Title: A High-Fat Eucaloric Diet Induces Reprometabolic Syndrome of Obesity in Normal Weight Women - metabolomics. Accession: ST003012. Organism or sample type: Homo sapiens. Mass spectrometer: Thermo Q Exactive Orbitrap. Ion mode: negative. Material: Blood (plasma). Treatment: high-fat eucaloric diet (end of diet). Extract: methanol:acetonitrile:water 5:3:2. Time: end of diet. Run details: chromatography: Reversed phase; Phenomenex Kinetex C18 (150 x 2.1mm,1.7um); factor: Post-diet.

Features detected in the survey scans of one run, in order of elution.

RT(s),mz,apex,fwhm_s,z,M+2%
222,128.009,1.5e5,21,-,-
222,210.042,1.4e5,5,-,-
222,222.053,1.3e5,4,-,-
222,153.041,1.2e5,10,-,-
222,266.080,1.1e5,6,-,-
222,84.019,1.0e5,3,-,-
222,158.059,9.1e4,2,-,-
222,125.054,1.0e5,15,-,-
223,114.008,3.0e5,5,-,-
223,91.012,2.8e5,14,-,-
223,167.035,2.6e5,20,-,-
223,183.031,2.5e5,7,-,-
223,128.024,1.9e5,33,-,-
223,105.008,1.9e5,2,-,-
223,144.039,1.2e5,3,-,-
223,83.000,1.2e5,7,-,-
223,241.084,2.5e5,42,-,-
223,295.143,1.2e5,4,-,-
223,334.154,9.6e4,4,-,-
223,213.078,9.4e4,5,-,-
223,135.944,8.7e4,1,-,-
223,212.069,2.7e5,20,-,-
223,265.096,2.3e5,19,-,-
223,119.043,2.2e5,57,-,-
223,226.092,2.0e5,41,-,-
223,256.095,1.5e5,34,-,-
223,217.084,1.5e5,5,-,-
223,203.105,1.3e5,4,-,-
223,269.116,1.2e5,11,-,-
223,201.097,1.1e5,4,-,-
223,330.122,1.1e5,2,-,-
223,137.054,1.1e5,6,-,-
223,346.153,9.7e4,3,-,-
223,256.132,9.7e4,4,-,-
223,174.933,8.6e4,3,-,-
223,213.097,8.5e4,4,-,-
223,282.148,8.2e4,2,-,-
223,294.122,8.1e4,2,-,-
223,117.931,7.7e4,4,-,-
224,197.065,9.9e4,3,-,-
224,190.109,1.0e5,4,-,-
224,160.087,8.2e4,6,-,-
224,116.924,3.8e5,2,-,-
224,163.098,9.2e4,5,-,-
224,294.111,9.0e4,5,-,-
224,217.120,8.5e4,3,-,-
225,111.055,1.3e5,6,-,-
225,255.136,9.0e4,2,-,-
225,267.100,1.6e5,23,-,-
225,231.100,1.5e5,9,-,-
225,244.084,1.4e5,4,-,-
225,309.122,1.2e5,4,-,-
225,179.093,1.1e5,5,-,-
225,147.074,1.0e5,2,-,-
225,238.093,9.8e4,4,-,-
225,189.097,9.5e4,4,-,-
225,228.108,9.1e4,3,-,-
225,137.071,8.9e4,4,-,-
225,178.073,8.5e4,4,-,-
225,533.352,8.5e4,3,-,-
225,246.100,7.8e4,3,-,-
225,597.369,7.4e4,4,-,-
225,180.077,1.1e5,5,-,-
225,190.062,6.9e4,9,-,-
226,890.466,1.7e5,5,1,-
226,87.839,1.1e5,2,-,-
226,151.070,7.2e4,5,-,-
226,147.055,1.2e5,9,-,-
226,240.089,1.2e5,5,-,-
226,168.077,7.7e4,4,-,-
226,220.084,7.4e4,2,-,-
226,866.465,7.4e4,3,-,-
226,772.530,1.2e5,4,-,-
226,721.482,7.8e4,3,-,-
226,207.088,7.4e4,5,-,-
226,838.539,7.4e4,3,-,-
226,141.066,6.3e4,26,-,-
226,139.061,5.9e4,2,-,-
226,116.936,5.6e4,6,-,-
226,453.271,5.5e4,3,-,-
227,746.514,2.8e5,3,1,-
227,748.529,2.3e5,3,1,-
227,87.839,1.8e5,2,-,-
227,816.578,1.5e5,5,1,-
227,176.082,1.3e5,4,-,-
227,750.545,1.2e5,3,-,-
227,724.530,1.2e5,3,1,-
227,834.506,1.1e5,2,-,-
227,595.495,1.1e5,3,-,-
227,579.358,1.0e5,2,-,-
227,215.093,9.1e4,5,-,-
227,152.082,9.1e4,4,-,-
227,219.088,8.7e4,3,-,-
227,87.951,8.3e4,2,-,-
227,740.525,7.9e4,3,-,-
227,346.994,7.7e4,3,-,-
227,85.173,7.6e4,3,-,-
227,862.434,7.0e4,3,-,-
227,84.725,7.0e4,2,-,-
227,239.078,3.3e5,13,-,-
227,803.565,3.1e5,4,1,-
227,828.577,1.8e5,4,1,-
227,351.203,1.5e5,3,-,-
227,201.906,8.6e4,5,-,-
227,164.034,8.0e4,2,-,-
227,827.564,7.7e4,3,-,-
227,161.935,7.1e4,2,-,-
227,184.915,3.4e5,8,-,-
227,470.152,1.3e5,1,-,-
227,165.018,1.1e5,4,-,-
227,215.009,1.0e5,21,-,-
227,174.886,6.9e4,9,-,-
227,102.955,6.8e4,10,-,-
228,101.932,2.6e5,10,-,-
228,145.923,1.7e5,9,-,-
228,387.115,1.7e5,2,-,-
228,116.034,1.6e5,2,-,-
228,128.958,1.1e5,12,-,-
228,98.938,1.1e5,9,-,-
228,857.676,7.9e4,4,-,-
228,102.931,7.1e4,5,-,-
228,137.023,6.7e4,7,-,-
228,125.023,5.6e4,15,-,-
228,157.900,5.1e4,2,-,-
228,524.279,3.8e5,4,1,-
228,342.000,2.8e5,1,-,-
228,227.960,2.8e5,1,-,-
228,564.331,2.3e5,4,1,-
228,476.279,2.2e5,2,1,-
228,443.921,1.9e5,1,-,-
228,461.965,1.6e5,1,-,-
228,528.310,1.4e5,5,-,-
228,624.353,1.4e5,5,-,-
228,858.527,1.0e5,4,-,-
228,826.561,9.9e4,4,-,-
228,650.368,8.7e4,4,-,-
228,159.040,7.4e4,2,-,-
228,115.002,6.3e4,4,-,-
228,117.054,5.9e4,18,-,-
228,154.965,4.8e4,1,-,-
228,534.321,4.2e4,2,-,-
228,747.567,3.3e5,5,1,12
228,794.427,2.1e5,3,-,-
228,298.070,1.4e5,2,-,-
228,638.368,1.4e5,5,-,-
228,879.503,1.3e5,4,1,-
228,238.913,1.1e5,5,-,-
228,854.498,7.5e4,4,-,-
228,694.395,7.4e4,4,-,-
228,720.410,7.3e4,4,-,-
228,450.263,6.7e4,2,-,-
228,680.379,6.7e4,4,-,-
228,138.970,6.5e4,4,-,-
228,203.082,6.3e4,3,-,-
228,652.384,5.6e4,4,-,-
228,664.383,5.1e4,5,-,-
228,437.268,5.1e4,3,-,-
229,348.000,2.7e5,3,-,-
229,172.997,2.1e5,3,-,-
229,800.935,1.6e5,4,2,-
229,506.325,1.3e5,4,-,-
229,578.347,7.1e4,4,-,-
229,538.316,5.7e4,2,-,-
229,348.999,3.0e5,3,-,-
229,602.347,3.0e5,3,1,-
229,306.077,1.3e5,2,-,-
229,155.990,1.1e5,2,-,-
229,351.998,8.2e4,3,-,-
229,85.028,7.6e4,17,-,-
229,142.943,6.8e4,6,-,-
229,99.007,6.0e4,12,-,-
229,368.986,5.0e4,2,-,-
229,566.347,4.5e4,5,-,-
229,708.410,4.5e4,2,-,-
229,132.899,2.8e5,5,-,-
229,878.499,2.8e5,3,-,-
229,793.927,2.6e5,4,1,-
229,608.321,1.6e5,6,1,-
229,761.582,1.5e5,3,1,-
229,183.934,9.8e4,5,-,-
229,174.933,9.5e4,11,-,-
229,142.974,8.5e4,4,-,-
229,660.262,7.7e4,3,-,-
229,664.348,6.5e4,5,-,-
229,639.372,5.1e4,3,-,-
229,138.889,4.9e4,14,-,-
229,722.426,4.8e4,2,-,-
229,171.019,4.5e4,9,-,-
229,113.925,4.3e4,2,-,-
229,162.913,4.0e4,3,-,-
230,161.913,3.4e5,4,-,-
230,234.976,2.0e5,6,-,-
230,582.378,1.8e5,4,1,-
230,235.974,1.4e5,4,-,-
230,299.099,1.3e5,7,-,-
230,221.958,1.2e5,7,-,-
230,344.006,1.2e5,16,-,-
230,177.967,1.0e5,8,-,-
230,634.337,8.9e4,4,-,-
230,278.964,8.9e4,3,-,-
